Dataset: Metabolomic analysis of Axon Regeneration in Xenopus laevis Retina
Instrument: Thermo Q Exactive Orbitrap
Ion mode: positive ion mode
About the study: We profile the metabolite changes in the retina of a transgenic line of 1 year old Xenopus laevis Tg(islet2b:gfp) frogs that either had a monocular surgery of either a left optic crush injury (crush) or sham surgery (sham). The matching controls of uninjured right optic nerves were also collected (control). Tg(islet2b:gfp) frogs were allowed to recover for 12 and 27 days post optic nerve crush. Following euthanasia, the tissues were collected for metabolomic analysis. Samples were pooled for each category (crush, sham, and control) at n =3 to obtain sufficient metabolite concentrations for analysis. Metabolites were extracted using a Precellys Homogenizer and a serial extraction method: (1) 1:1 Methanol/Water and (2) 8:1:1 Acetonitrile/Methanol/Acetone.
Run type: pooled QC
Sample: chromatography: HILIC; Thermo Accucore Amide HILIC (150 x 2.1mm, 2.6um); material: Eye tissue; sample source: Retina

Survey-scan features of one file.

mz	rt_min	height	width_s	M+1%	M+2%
664.462	13.38	7.9e4	4	27	-
355.281	13.38	7.9e4	4	-	-
318.279	13.38	7.9e4	5	-	-
315.177	13.38	7.8e4	4	-	-
449.287	13.38	7.7e4	4	22	-
116.107	13.38	7.6e4	5	-	-
371.240	13.38	7.5e4	5	-	-
245.136	13.38	7.4e4	4	-	-
437.235	13.38	7.3e4	4	-	-
302.284	13.38	7.2e4	5	20	-
425.287	13.38	7.2e4	4	-	-
132.003	13.38	7.1e4	4	-	-
388.254	13.38	7.1e4	5	-	-
708.489	13.38	7.1e4	6	-	-
301.075	13.38	7.1e4	5	-	-
97.076	13.38	6.8e4	7	-	-
294.939	13.38	6.8e4	4	-	-
102.128	13.43	5.3e5	8	6	-
81.045	13.43	6.8e4	4	-	-
86.097	13.53	1.2e6	6	5	-
102.092	13.53	9.4e5	6	5	-
105.111	13.53	4.5e5	6	-	-
102.128	13.53	3.7e5	6	6	-
83.061	13.53	2.8e5	4	-	-
113.108	13.53	2.7e5	4	-	-
88.113	13.53	2.4e5	4	-	-
79.990	13.53	2.3e5	4	-	-
95.061	13.53	7.2e4	4	-	-
144.982	13.59	1.3e6	4	4	47
353.145	13.59	1.3e6	4	28	-
324.151	13.59	1.2e6	4	21	-
282.315	13.59	1.2e6	4	18	6
304.300	13.59	1.2e6	4	21	-
256.300	13.59	1.1e6	4	17	-
331.209	13.59	1.0e6	4	15	-
313.198	13.59	8.5e5	4	16	-
300.326	13.59	8.1e5	4	23	-
279.084	13.59	8.1e5	4	19	12
146.118	13.59	7.8e5	4	6	-
215.125	13.59	6.6e5	4	11	-
217.105	13.59	6.5e5	4	8	-
132.102	13.59	4.7e5	4	-	-
125.107	13.59	4.5e5	4	-	-
371.092	13.59	4.2e5	4	26	-
305.157	13.59	4.2e5	4	13	-
337.146	13.59	4.0e5	4	-	-
296.243	13.59	4.0e5	4	14	-
127.123	13.59	4.0e5	4	-	-
360.362	13.59	3.9e5	4	25	-
261.131	13.59	3.7e5	4	-	-
296.295	13.59	3.3e5	4	19	-
203.175	13.59	3.3e5	4	-	-
130.159	13.59	3.2e5	4	-	-
251.185	13.59	3.0e5	4	-	-
167.154	13.59	2.9e5	4	-	-
387.087	13.59	2.8e5	4	27	-
308.243	13.59	2.8e5	4	14	-
349.183	13.59	2.8e5	4	-	-
271.151	13.59	2.7e5	4	12	-
196.206	13.59	2.7e5	4	17	-
346.310	13.59	2.5e5	4	25	-
268.212	13.59	2.4e5	4	-	-
155.144	13.59	2.3e5	4	-	-
255.157	13.59	2.2e5	4	-	-
139.123	13.59	2.2e5	4	-	-
336.274	13.59	2.1e5	4	-	-
495.090	13.59	2.1e5	4	28	-
226.951	13.59	2.0e5	4	-	-
270.279	13.59	1.9e5	4	17	-
576.410	13.59	1.9e5	4	33	-
393.209	13.59	1.8e5	4	-	-
118.123	13.59	1.8e5	4	-	-
312.289	13.59	1.8e5	4	18	-
182.190	13.59	1.8e5	4	13	-
493.313	13.59	1.8e5	4	27	-
111.092	13.59	1.7e5	4	-	-
318.279	13.59	1.7e5	4	-	-
479.095	13.59	1.7e5	4	34	-
342.102	13.59	1.7e5	4	18	-
532.384	13.59	1.7e5	4	25	-
153.139	13.59	1.6e5	4	-	-
341.266	13.59	1.6e5	4	-	-
537.339	13.59	1.6e5	4	-	-
581.366	13.59	1.5e5	4	34	-
405.053	13.59	1.5e5	4	28	44
280.300	13.59	1.5e5	4	-	-
318.292	13.59	1.4e5	4	-	-
259.151	13.59	1.4e5	4	-	-
344.228	13.59	1.4e5	4	-	-
289.141	13.59	1.4e5	4	-	-
620.437	13.59	1.4e5	4	36	-
119.118	13.59	1.4e5	4	-	-
240.180	13.59	1.4e5	4	-	-
330.315	13.59	1.4e5	4	-	-
314.305	13.59	1.4e5	4	-	-
155.154	13.59	1.3e5	4	-	-
193.134	13.59	1.3e5	4	-	-
254.284	13.59	1.3e5	4	-	-
597.340	13.59	1.3e5	4	33	-
302.284	13.59	1.3e5	4	-	-
553.313	13.59	1.3e5	4	-	-
348.326	13.59	1.3e5	4	-	-
327.250	13.59	1.3e5	4	-	-
511.085	13.59	1.3e5	4	-	-
173.078	13.59	1.2e5	6	-	-
641.366	13.59	1.2e5	4	40	-
245.136	13.59	1.2e5	4	-	-
116.107	13.59	1.2e5	4	-	-
371.240	13.59	1.2e5	4	-	-
449.287	13.59	1.2e5	4	-	-
315.178	13.59	1.2e5	4	-	-
158.154	13.59	1.1e5	4	-	-
300.201	13.59	1.1e5	4	-	-
350.166	13.59	1.1e5	4	-	-
326.253	13.59	1.1e5	6	-	-
365.157	13.59	1.1e5	4	-	-
625.392	13.59	1.1e5	4	39	-
301.075	13.59	1.1e5	4	-	-
388.254	13.59	1.1e5	4	-	-
141.139	13.59	1.1e5	4	-	-
114.128	13.59	1.1e5	4	-	-
222.170	13.59	1.1e5	4	-	-
355.282	13.59	1.0e5	4	-	-
664.463	13.59	1.0e5	4	45	-
160.133	13.59	9.5e4	4	-	-
409.183	13.59	9.4e4	4	20	-
437.236	13.59	9.4e4	4	-	-
342.336	13.59	9.3e4	4	-	-
250.201	13.59	9.1e4	6	-	-
202.180	13.59	9.1e4	4	-	-
321.131	13.59	9.0e4	4	-	-
272.295	13.59	8.7e4	4	-	-
329.193	13.59	8.6e4	4	-	-
380.213	13.59	8.6e4	6	-	-
354.285	13.59	8.6e4	4	-	-
488.358	13.59	8.6e4	4	36	-
320.295	13.59	8.6e4	4	-	-
141.102	13.59	8.4e4	4	-	-
132.003	13.59	8.4e4	4	-	-
326.378	13.59	8.4e4	4	-	-
114.111	13.59	8.3e4	4	-	-
708.489	13.59	8.2e4	4	32	-
685.392	13.59	8.2e4	4	-	-
228.269	13.59	8.1e4	4	-	-
425.287	13.59	8.0e4	4	-	-
368.425	13.59	7.9e4	4	-	-
509.287	13.59	7.9e4	4	25	-
136.112	13.59	7.9e4	4	-	-
187.094	13.59	7.7e4	4	-	-
212.149	13.59	7.6e4	4	-	-
432.280	13.59	7.5e4	4	-	-
339.129	13.59	7.5e4	4	-	-
391.193	13.59	7.4e4	6	-	-
669.418	13.59	7.3e4	4	45	-
389.251	13.59	7.0e4	4	-	-
453.209	13.59	6.9e4	4	-	-
373.219	13.59	6.8e4	4	-	-
557.179	13.59	6.8e4	4	-	-
116.144	13.59	6.8e4	4	-	-
172.170	13.59	6.7e4	4	-	-
148.993	13.59	6.7e4	4	-	-
347.183	13.59	6.7e4	4	-	-
104.107	13.60	5.8e5	5	-	-
83.061	13.66	1.5e6	3	5	-
215.125	13.66	1.5e6	4	9	-
146.118	13.66	1.4e6	4	9	-
217.105	13.66	1.2e6	4	9	-
337.146	13.66	1.0e6	4	21	-
296.243	13.66	9.9e5	4	17	-
132.102	13.66	9.5e5	4	-	-
125.107	13.66	9.0e5	4	5	-
371.092	13.66	8.9e5	4	24	7
261.131	13.66	8.2e5	3	9	-
360.362	13.66	7.7e5	4	27	-
305.157	13.66	7.5e5	4	13	-
127.123	13.66	7.0e5	4	8	-
296.295	13.66	6.9e5	4	23	-
203.175	13.66	6.8e5	4	8	-
130.159	13.66	6.4e5	3	9	-
251.185	13.66	5.9e5	3	14	-
387.087	13.66	5.8e5	4	24	15
196.206	13.66	5.8e5	4	13	-
308.243	13.66	5.6e5	3	17	-
336.274	13.66	5.6e5	4	15	-
268.212	13.66	5.4e5	4	12	-
226.951	13.66	5.2e5	4	-	-
349.183	13.66	5.2e5	3	-	-
111.092	13.66	5.1e5	4	-	-
167.154	13.66	5.0e5	4	11	17
255.157	13.66	4.8e5	4	-	-
346.310	13.66	4.7e5	4	20	-
495.090	13.66	4.7e5	4	28	10
155.144	13.66	4.7e5	4	-	-
271.151	13.66	4.6e5	4	16	-
87.100	13.66	4.5e5	4	-	-
240.180	13.66	4.4e5	3	-	-
118.123	13.66	4.0e5	4	-	-
182.190	13.66	3.8e5	4	10	-
139.123	13.66	3.8e5	4	-	-
312.289	13.66	3.7e5	4	26	-
